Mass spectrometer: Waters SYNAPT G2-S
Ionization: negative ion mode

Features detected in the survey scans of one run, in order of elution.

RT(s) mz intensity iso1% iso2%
640 100.933 1.2e3 - -
641 905.580 4.3e2 - -
641 472.244 3.7e2 - -
641 168.989 3.7e2 - -
642 209.080 3.2e2 - -
642 233.972 2.9e2 - -
646 385.195 3.1e2 - -
647 377.162 1.1e3 - -
647 838.594 1.1e3 - -
647 353.033 3.4e2 - -
650 409.100 3.1e2 - -
651 279.164 4.4e3 18 9
651 297.153 3.6e3 24 -
651 383.317 7.8e2 - -
651 319.159 4.8e2 - -
651 365.140 3.9e2 - -
651 483.246 3.5e2 - -
652 467.284 1.2e3 40 -
652 118.924 3.4e2 - -
654 299.150 2.9e2 - -
655 493.225 4.0e2 - -
655 357.165 3.3e2 - -
657 332.924 3.0e2 - -
658 471.243 1.9e3 33 10
658 389.163 4.8e2 - -
658 802.558 3.5e2 - -
659 321.174 4.5e3 20 -
659 200.987 6.7e2 - -
661 421.188 4.8e2 - -
664 381.178 4.0e2 - -
664 320.936 3.2e2 - -
664 828.578 3.1e2 60 -
664 509.199 3.0e2 - -
665 397.205 4.2e2 - -
665 838.593 3.8e2 - -
666 802.564 5.2e2 - -
666 339.202 3.4e2 - -
667 489.213 6.8e2 - -
667 465.214 3.9e2 - -
667 146.966 3.2e2 - -
668 297.156 4.2e2 - -
668 529.068 4.0e2 - -
668 521.153 3.0e2 49 -
669 323.190 2.0e3 15 -
669 354.204 4.7e2 - -
669 168.989 3.6e2 - -
670 361.167 1.7e3 31 -
672 441.254 3.0e3 22 8
672 393.106 5.4e2 - -
672 378.159 3.9e2 - -
672 377.140 3.7e2 - -
672 449.072 3.4e2 - -
672 433.096 2.9e2 - -
673 441.253 3.0e3 22 8
673 379.157 8.4e2 34 -
673 118.924 3.9e2 - -
673 351.136 3.3e2 - -
673 461.088 3.2e2 - -
674 486.281 5.3e2 34 -
676 529.306 9.2e2 40 -
676 183.012 3.6e2 - -
677 257.048 3.8e2 - -
678 485.280 1.7e3 41 -
678 776.501 5.0e2 - -
679 573.333 5.1e2 39 -
683 367.217 1.4e3 11 -
683 483.277 2.9e2 - -
685 838.603 3.1e2 - -
685 128.928 2.9e2 - -
687 397.332 1.4e3 18 -
687 497.259 5.3e2 - -
690 411.243 8.0e2 - -
691 441.249 2.9e2 - -
692 599.321 2.9e2 - -
694 411.222 1.7e3 - -
694 405.193 5.2e2 - -
696 307.195 1.6e3 16 -
696 220.955 3.3e2 - -
697 369.175 4.3e2 - -
697 118.924 3.6e2 - -
699 455.269 4.4e2 - -
700 327.190 5.3e2 - -
701 200.987 6.3e2 - -
701 394.176 3.0e2 - -
702 244.976 3.6e2 - -
702 385.194 3.2e2 - -
703 183.005 3.0e2 - -
705 433.240 3.4e2 - -
705 283.265 3.1e2 - -
706 310.177 3.3e2 - -
707 393.173 8.7e2 - -
708 481.299 5.9e2 - -
708 411.348 4.4e2 - -
708 213.016 3.3e2 - -
709 381.233 3.7e3 24 8
709 327.192 3.6e2 - -
709 362.237 3.1e2 - -
712 200.859 3.5e2 - -
713 282.992 4.0e2 - -
713 476.278 3.1e2 - -
